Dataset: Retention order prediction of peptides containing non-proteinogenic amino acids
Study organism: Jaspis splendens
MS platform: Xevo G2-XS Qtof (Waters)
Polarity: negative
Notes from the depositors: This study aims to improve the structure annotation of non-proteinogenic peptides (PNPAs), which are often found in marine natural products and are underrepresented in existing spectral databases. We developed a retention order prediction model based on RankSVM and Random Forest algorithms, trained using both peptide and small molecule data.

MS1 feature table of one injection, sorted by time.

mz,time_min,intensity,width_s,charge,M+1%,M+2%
487.947,4.89,5.8e2,1,-,-,-
489.942,4.89,5.7e2,2,1,24,-
159.106,4.89,3.3e2,1,-,-,-
329.037,4.90,4.4e2,1,-,-,-
201.801,4.90,2.9e2,1,-,-,-
102.950,4.90,2.7e2,1,-,-,-
377.046,4.90,2.8e2,1,-,-,-
525.909,4.90,5.9e2,1,-,-,-
116.923,4.91,2.6e2,1,-,-,-
199.804,4.91,4.9e2,1,-,-,-
395.063,4.92,2.9e2,1,-,-,-
116.935,4.93,4.4e2,1,-,-,-
361.053,4.93,5.8e2,1,-,-,-
199.810,4.94,4.9e2,1,-,-,-
361.069,4.95,3.9e2,1,-,-,-
199.805,4.95,5.5e2,3,-,-,-
116.927,4.95,4.1e2,1,-,-,-
362.062,4.96,5.9e2,1,-,-,-
431.099,4.96,3.9e2,1,-,-,-
332.048,4.96,2.7e2,1,-,-,-
116.930,4.97,5.0e2,2,-,-,-
332.051,4.97,4.0e2,0,-,-,-
299.045,4.98,3.0e2,2,-,-,-
145.931,4.98,3.2e2,2,-,-,-
331.045,4.99,3.8e2,1,-,-,-
761.398,4.99,2.8e2,1,-,-,-
116.927,4.99,3.9e2,2,-,-,-
185.117,4.99,3.0e2,1,-,-,-
199.814,5.00,3.2e2,1,-,-,-
199.809,5.02,4.3e2,1,-,-,-
146.940,5.03,3.1e2,0,-,-,-
125.872,5.04,3.1e2,1,-,-,-
205.842,5.04,3.0e2,1,-,-,-
145.931,5.06,2.9e2,1,-,-,-
173.123,5.06,2.7e2,1,-,-,-
125.876,5.06,2.7e2,2,-,-,-
171.101,5.06,2.6e2,1,-,-,-
199.804,5.07,5.3e2,3,-,-,-
235.929,5.08,3.1e2,1,-,-,-
157.097,5.08,2.7e2,1,-,-,-
116.929,5.08,4.5e2,1,-,-,-
199.808,5.08,5.1e2,1,-,-,-
116.927,5.10,5.9e2,2,-,-,-
368.919,5.11,2.9e2,1,-,-,-
397.995,5.12,3.2e2,1,-,-,-
160.840,5.13,2.9e2,1,-,-,-
162.838,5.13,3.0e2,1,-,-,-
371.919,5.13,2.6e2,1,-,-,-
353.002,5.13,3.6e2,1,-,-,-
221.846,5.14,4.6e2,1,-,-,-
116.933,5.14,3.5e2,1,-,-,-
431.110,5.14,2.7e2,1,-,-,-
178.839,5.14,2.8e2,1,-,-,-
352.995,5.14,3.2e2,1,-,-,-
173.119,5.14,2.8e2,1,-,-,-
369.903,5.15,5.7e2,1,-,-,-
102.947,5.15,2.7e2,1,-,-,-
221.846,5.16,3.1e2,0,-,-,-
178.843,5.16,2.8e2,1,-,-,-
162.841,5.17,4.8e2,1,1,17,-
431.096,5.17,3.5e2,1,-,-,-
173.116,5.17,3.2e2,1,-,-,-
352.992,5.17,2.9e2,1,-,-,-
171.103,5.18,2.9e2,1,-,-,-
173.119,5.19,3.0e2,1,-,-,-
116.929,5.20,5.6e2,2,-,-,-
171.106,5.20,2.7e2,2,-,-,-
235.927,5.23,3.8e2,2,-,-,-
207.838,5.23,2.7e2,3,-,-,-
299.055,5.23,3.8e2,2,-,-,-
185.122,5.23,3.4e2,1,-,-,-
125.871,5.24,3.0e2,1,-,-,-
171.107,5.24,3.2e2,1,-,-,-
116.932,5.24,4.1e2,1,-,-,-
127.874,5.24,2.7e2,1,-,-,-
199.802,5.25,4.3e2,2,-,-,-
116.928,5.25,3.7e2,1,-,-,-
207.069,5.25,3.4e2,1,-,-,-
856.101,5.26,3.0e2,1,-,-,-
416.916,5.27,3.9e2,1,-,-,-
199.806,5.27,6.4e2,1,-,-,-
160.843,5.27,2.8e2,2,-,-,-
638.016,5.27,5.7e2,1,-,-,-
419.900,5.27,4.7e2,1,1,14,-
354.995,5.28,4.0e2,1,-,-,-
638.010,5.28,6.2e2,1,-,-,-
415.923,5.28,5.8e2,1,-,-,-
116.927,5.28,4.1e2,2,-,-,-
135.012,5.29,5.2e2,1,-,-,-
637.999,5.29,4.8e2,1,1,41,-
301.036,5.29,3.2e2,1,-,-,-
135.009,5.29,6.3e2,3,-,-,-
638.019,5.30,3.0e2,1,-,-,-
419.904,5.30,4.1e2,2,-,-,-
299.050,5.30,3.0e2,1,-,-,-
173.123,5.31,2.8e2,1,-,-,-
135.008,5.31,4.9e2,1,-,-,-
257.081,5.32,3.6e2,1,-,-,-
199.803,5.32,4.9e2,1,-,-,-
116.927,5.32,5.4e2,0,-,-,-
